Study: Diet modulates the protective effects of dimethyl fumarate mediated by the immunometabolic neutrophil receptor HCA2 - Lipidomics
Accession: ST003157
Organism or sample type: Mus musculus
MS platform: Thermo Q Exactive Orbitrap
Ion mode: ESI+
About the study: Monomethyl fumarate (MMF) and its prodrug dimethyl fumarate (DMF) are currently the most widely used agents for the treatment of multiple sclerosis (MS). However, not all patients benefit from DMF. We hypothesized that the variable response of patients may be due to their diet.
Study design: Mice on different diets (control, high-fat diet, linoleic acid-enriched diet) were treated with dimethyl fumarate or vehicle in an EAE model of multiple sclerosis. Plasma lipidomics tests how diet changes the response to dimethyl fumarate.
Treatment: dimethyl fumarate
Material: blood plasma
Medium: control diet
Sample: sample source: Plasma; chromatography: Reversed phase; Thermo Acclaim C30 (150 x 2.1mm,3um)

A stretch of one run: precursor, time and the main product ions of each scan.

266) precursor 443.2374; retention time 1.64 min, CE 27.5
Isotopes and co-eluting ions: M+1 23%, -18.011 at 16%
# m/z (Th)	abundance [%]
54.0741	7
70.9745	11
85.0285	20
91.9259	11
91.9494	20
91.9543	12
93.9044	10
160.0782	12
328.0670	12
443.2407	100

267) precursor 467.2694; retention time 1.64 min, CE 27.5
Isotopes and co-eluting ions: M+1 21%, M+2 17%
# m/z (Th)	abundance [%]
51.9169	2
51.9189	4
87.1137	2
127.0648	2
276.9948	2
280.1362	2
396.0341	3
467.2746	100

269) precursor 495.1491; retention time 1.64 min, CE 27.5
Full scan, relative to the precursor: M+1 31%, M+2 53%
# m/z (Th)	abundance [%]
55.0167	5
80.1063	4
91.9160	4
91.9506	18
120.8603	4
246.1694	4
253.2629	4
363.6557	4
459.1744	5
495.1539	100

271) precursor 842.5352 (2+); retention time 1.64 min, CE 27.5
# m/z (Th)	abundance [%]
120.7062	12
133.0863	100
149.0307	14
160.5119	15
177.1126	29
208.5338	15
217.2645	19
218.6790	15
263.6013	17
280.1196	19
425.0909	21
456.3517	22
467.6841	21
500.6614	25
759.6816	26
1450.9340	25

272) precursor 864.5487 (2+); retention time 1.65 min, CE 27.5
# m/z (Th)	abundance [%]
127.5429	13
127.8385	15
133.0858	100
175.8310	19
176.5304	22
176.5456	18
177.1117	39
231.4622	19
262.6182	21
299.8922	24
315.7421	25
323.2585	35
358.3991	26
433.3407	28
626.6971	31
1597.5616	44
1615.1898	35

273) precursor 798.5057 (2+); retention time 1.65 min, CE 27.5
# m/z (Th)	abundance [%]
133.0859	100
156.0420	27
162.9615	27
173.0861	23
177.1128	41
272.7256	29
306.2816	36
323.2591	37
326.3702	32
352.8465	29
628.3131	39
1270.1356	42
1415.6943	46

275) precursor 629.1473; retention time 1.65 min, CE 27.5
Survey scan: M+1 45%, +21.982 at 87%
# m/z (Th)	abundance [%]
89.0603	57
91.9509	74
164.0770	36
270.3030	47
337.0637	100
513.3879	43

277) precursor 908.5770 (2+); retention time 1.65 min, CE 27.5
# m/z (Th)	abundance [%]
133.0859	100
175.0973	35
177.1122	59
182.3389	44
236.9341	42
254.6564	46
403.8773	48
414.9470	52
415.0941	45

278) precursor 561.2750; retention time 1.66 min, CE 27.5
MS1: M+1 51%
# m/z (Th)	abundance [%]
91.9512	19
104.1072	12
184.0747	15
430.2067	27
454.0676	6
551.4405	8
561.2795	100

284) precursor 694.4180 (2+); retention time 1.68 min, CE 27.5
# m/z (Th)	abundance [%]
103.4648	13
109.4540	12
133.0864	100
136.7780	12
137.4925	13
177.1129	42
182.1871	13
202.5217	13
241.1158	14
269.4311	16
572.0649	14
633.3367	14
653.1148	14
694.4216	23
1302.3110	17

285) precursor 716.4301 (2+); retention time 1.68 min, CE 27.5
# m/z (Th)	abundance [%]
100.7014	10
120.2615	11
121.3510	14
122.6554	12
131.0712	11
133.0864	100
177.1126	26
230.8845	11
538.1506	11
615.5012	15
616.6914	17
685.6959	12
779.0237	12

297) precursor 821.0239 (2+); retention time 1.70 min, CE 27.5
# m/z (Th)	abundance [%]
119.2676	20
125.1096	22
133.0858	100
145.9824	24
177.1138	29
197.2301	30
221.3060	33
244.7669	33
255.9917	30
395.6374	33
472.7150	39
641.9643	45
1143.1580	46
1363.9446	47

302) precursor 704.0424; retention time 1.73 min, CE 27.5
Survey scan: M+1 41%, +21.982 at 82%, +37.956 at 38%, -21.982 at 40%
# m/z (Th)	abundance [%]
84.8736	19
89.0603	42
91.9507	88
101.0725	16
135.0225	22
337.0636	98
412.9621	100

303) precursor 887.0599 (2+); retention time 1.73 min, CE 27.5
# m/z (Th)	abundance [%]
128.2271	31
133.0862	100
143.5332	43
222.3353	47
293.6317	43
300.5981	46
461.8599	53
754.5346	63
1067.7484	67

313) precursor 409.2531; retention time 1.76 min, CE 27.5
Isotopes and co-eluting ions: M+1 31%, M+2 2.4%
# m/z (Th)	abundance [%]
91.9479	1
91.9531	1
385.9656	1
409.2575	100

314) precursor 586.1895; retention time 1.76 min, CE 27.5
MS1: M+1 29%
# m/z (Th)	abundance [%]
57.0340	46
74.0525	25
91.9526	100
93.0104	35
95.0077	39
159.9343	38
184.0737	57
185.1697	36
512.5651	33
579.2574	36

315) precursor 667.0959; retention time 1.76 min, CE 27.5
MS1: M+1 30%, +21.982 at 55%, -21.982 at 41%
# m/z (Th)	abundance [%]
54.9546	8
89.0603	20
91.9489	14
91.9539	14
188.7740	10
295.2904	9
315.0807	35
375.0126	100
458.0038	9

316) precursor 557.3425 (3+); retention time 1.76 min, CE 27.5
# m/z (Th)	abundance [%]
119.0938	42
135.0616	43
319.4013	77
429.5056	82
449.0717	95
519.0319	91
603.4291	100

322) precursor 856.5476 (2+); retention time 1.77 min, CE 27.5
# m/z (Th)	abundance [%]
133.0858	100
318.8878	34
389.2850	39
675.3964	46
1278.1072	42
1379.1213	48
1558.1288	46

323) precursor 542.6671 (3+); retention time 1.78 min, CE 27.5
# m/z (Th)	abundance [%]
176.9695	6
184.0739	100
203.7023	7
247.9015	6
277.8034	7
327.3424	8
462.7282	9
524.3149	18
591.6435	8
664.9053	8
685.8608	9
697.4468	9
1022.9408	12
1083.4935	11

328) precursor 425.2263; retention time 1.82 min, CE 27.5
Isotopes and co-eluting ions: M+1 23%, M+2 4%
# m/z (Th)	abundance [%]
53.9650	32
91.9480	62
91.9535	100
198.8733	37
328.2414	37
330.7867	33

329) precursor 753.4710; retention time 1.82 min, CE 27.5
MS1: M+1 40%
# m/z (Th)	abundance [%]
87.1113	6
89.0603	28
91.9495	20
133.0863	13
202.1732	6
440.3367	8
505.2792	8
527.2589	8
663.7499	9
665.9172	8
672.3172	8
753.4792	100

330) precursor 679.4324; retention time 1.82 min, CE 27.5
# m/z (Th)	abundance [%]
57.0340	12
89.0601	10
91.9530	25
127.8531	7
226.0023	6
349.2021	7
679.4401	100

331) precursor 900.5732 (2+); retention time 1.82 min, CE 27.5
# m/z (Th)	abundance [%]
133.0858	100
171.5857	22
173.8193	28
264.8726	25
341.9900	38
465.1604	34
576.8288	42
788.2283	38
1127.9019	48
1767.2653	47

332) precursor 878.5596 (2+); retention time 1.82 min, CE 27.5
# m/z (Th)	abundance [%]
133.0860	100
133.6694	23
140.1026	22
177.1122	23
241.1958	31
243.2107	28
247.5401	29
289.1401	34
295.9665	31
307.2644	76
308.0045	33
413.9347	35
458.6112	36
770.8322	45
855.3228	43

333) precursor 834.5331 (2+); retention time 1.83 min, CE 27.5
# m/z (Th)	abundance [%]
119.6185	26
125.9313	25
133.0859	100
138.3517	25
156.8919	24
171.9786	26
203.0869	30
216.7519	28
290.6450	37
307.2635	51
312.2001	36
332.1473	38
505.5878	42
509.0681	38
604.9698	41
926.6923	47
960.0800	46
1509.3579	46

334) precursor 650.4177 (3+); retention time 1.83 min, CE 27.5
# m/z (Th)	abundance [%]
142.3079	51
155.7629	50
161.9721	50
171.7228	45
197.3800	55
329.8290	66
375.5418	67
618.8755	100
878.1417	84
1082.4946	81

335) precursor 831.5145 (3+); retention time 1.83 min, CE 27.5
# m/z (Th)	abundance [%]
173.4716	52
177.1121	83
1377.1958	100
1596.2695	100
1632.0043	92

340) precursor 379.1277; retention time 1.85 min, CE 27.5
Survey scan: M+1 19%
# m/z (Th)	abundance [%]
60.0893	59
81.0945	76
91.9504	86
123.0446	56
160.0763	100
250.8830	60
309.1695	99

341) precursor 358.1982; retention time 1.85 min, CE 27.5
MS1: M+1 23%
# m/z (Th)	abundance [%]
85.0288	100
91.9520	36
98.0817	19
99.0445	24
138.8611	19
204.2018	22
217.2776	15
253.9262	16
317.0582	54

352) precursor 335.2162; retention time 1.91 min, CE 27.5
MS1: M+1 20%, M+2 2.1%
# m/z (Th)	abundance [%]
335.2204	100

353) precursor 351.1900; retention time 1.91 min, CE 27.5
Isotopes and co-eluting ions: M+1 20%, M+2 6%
# m/z (Th)	abundance [%]
91.9520	70
93.0099	39
235.0396	88
259.9617	43
307.0248	100
337.1826	56

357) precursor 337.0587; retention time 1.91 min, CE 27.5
# m/z (Th)	abundance [%]
91.9505	3
95.9313	2
132.0037	4
138.0528	4
164.0289	2
175.0464	3
178.0091	2
203.0776	9
204.0250	23
217.0573	4
221.0879	5
233.0518	4
235.0669	3
247.0675	8
279.0574	14
337.0630	100

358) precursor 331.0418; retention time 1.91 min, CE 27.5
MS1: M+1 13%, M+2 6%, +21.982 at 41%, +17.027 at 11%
# m/z (Th)	abundance [%]
57.0234	27
59.0491	26
91.9507	66
109.8697	34
225.0553	48
243.0659	97
246.8949	34
269.0450	64
287.0561	100
305.0663	33
310.6785	29

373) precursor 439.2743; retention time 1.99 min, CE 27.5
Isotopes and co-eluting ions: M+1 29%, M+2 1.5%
# m/z (Th)	abundance [%]
219.1751	100
221.1114	29
439.2786	9

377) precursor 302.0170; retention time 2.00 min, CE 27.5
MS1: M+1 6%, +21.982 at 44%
# m/z (Th)	abundance [%]
70.0655	15
91.9513	19
112.1000	100
172.0299	12
186.0483	13
212.0257	13
217.0283	29
261.0182	14

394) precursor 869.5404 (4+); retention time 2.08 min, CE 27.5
# m/z (Th)	abundance [%]
261.0016	44
309.2785	69
491.8150	62
509.0415	92
900.9648	70
1042.0579	71
1807.4650	100
2888.6855	82

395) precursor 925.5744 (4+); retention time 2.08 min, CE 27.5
# m/z (Th)	abundance [%]
255.0984	57
307.2619	58
309.2813	85
348.4542	71
559.5295	77
717.9613	87
1233.4425	80
1261.9064	86
2604.9604	100

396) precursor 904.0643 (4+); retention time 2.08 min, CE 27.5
# m/z (Th)	abundance [%]
264.2143	39
309.2804	100
343.8303	49
435.4840	62
737.8879	60
1112.6094	64
1251.3463	59
1467.1162	61

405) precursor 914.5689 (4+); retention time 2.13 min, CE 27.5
# m/z (Th)	abundance [%]
272.8781	24
283.1767	25
307.2646	39
309.2802	100
326.2132	28
327.2022	33
388.2643	27
459.2801	27
1480.4792	31
1902.2955	37
2202.6921	34
3297.8599	39

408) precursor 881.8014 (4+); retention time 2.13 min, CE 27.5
# m/z (Th)	abundance [%]
252.9483	52
283.1738	64
290.1497	73
307.2656	83
309.2802	100
325.9793	66
327.2028	57
391.8958	62
396.4807	60
397.1559	60
476.4872	76
1009.0295	74
1695.7926	76
1938.5756	92
3519.6821	95

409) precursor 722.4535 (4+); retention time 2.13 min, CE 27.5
# m/z (Th)	abundance [%]
208.5508	59
229.0828	90
231.6516	70
234.8084	71
304.3943	71
1372.2411	100

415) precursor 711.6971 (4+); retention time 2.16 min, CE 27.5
# m/z (Th)	abundance [%]
206.7487	48
250.5919	56
270.3277	61
309.2805	69
352.2609	63
357.7683	60
365.9783	83
372.3068	75
708.3831	82
840.4092	87
1403.7644	100

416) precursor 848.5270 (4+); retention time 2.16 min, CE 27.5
# m/z (Th)	abundance [%]
239.1467	74
248.9200	39
266.0669	48
284.1790	53
304.1900	50
307.2656	63
309.2794	94
325.4239	58
630.5828	68
1003.5812	71
1106.4767	76
1138.2468	88
1200.5577	78
1625.8402	76
1699.0767	100

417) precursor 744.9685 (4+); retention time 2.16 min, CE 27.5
# m/z (Th)	abundance [%]
212.0957	51
228.3567	52
281.2491	73
307.2654	62
309.2798	89
329.0025	59
370.3261	66
581.2953	67
707.0834	72
1033.8000	78
1830.3545	93
2311.1379	100
2549.2617	92

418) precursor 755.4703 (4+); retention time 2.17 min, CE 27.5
# m/z (Th)	abundance [%]
207.2377	5
256.6168	6
263.5523	5
307.2656	9
309.2793	10
344.9776	9
604.5322	8
755.4740	100
1069.4163	8
1149.1846	9
1611.9409	9
1916.0104	9
2488.1235	10
2498.1650	12
2856.6577	11

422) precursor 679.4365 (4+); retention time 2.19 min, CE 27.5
# m/z (Th)	abundance [%]
192.2600	3
206.3479	3
236.4789	3
679.4415	100
1446.7844	5

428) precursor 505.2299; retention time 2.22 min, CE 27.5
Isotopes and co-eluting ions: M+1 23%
# m/z (Th)	abundance [%]
69.9518	35
91.9484	52
91.9536	82
94.9167	38
129.8526	38
146.9823	100
319.0654	40
505.2352	66

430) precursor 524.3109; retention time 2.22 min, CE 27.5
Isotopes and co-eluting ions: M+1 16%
# m/z (Th)	abundance [%]
86.0130	19
86.0968	82
91.9483	46
91.9542	55
177.1854	20
422.2117	23
494.8406	34
509.0422	40
524.3151	100

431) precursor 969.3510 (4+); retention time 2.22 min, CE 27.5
# m/z (Th)	abundance [%]
297.4546	52
306.6190	56
307.2696	65
309.2804	100
352.2907	51
487.4161	54
896.3414	76
1451.0760	95
2304.5735	92
3166.0803	79

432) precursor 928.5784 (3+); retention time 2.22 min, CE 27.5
# m/z (Th)	abundance [%]
309.2811	100
509.1441	97
566.5742	75
834.6292	81
1332.7117	84
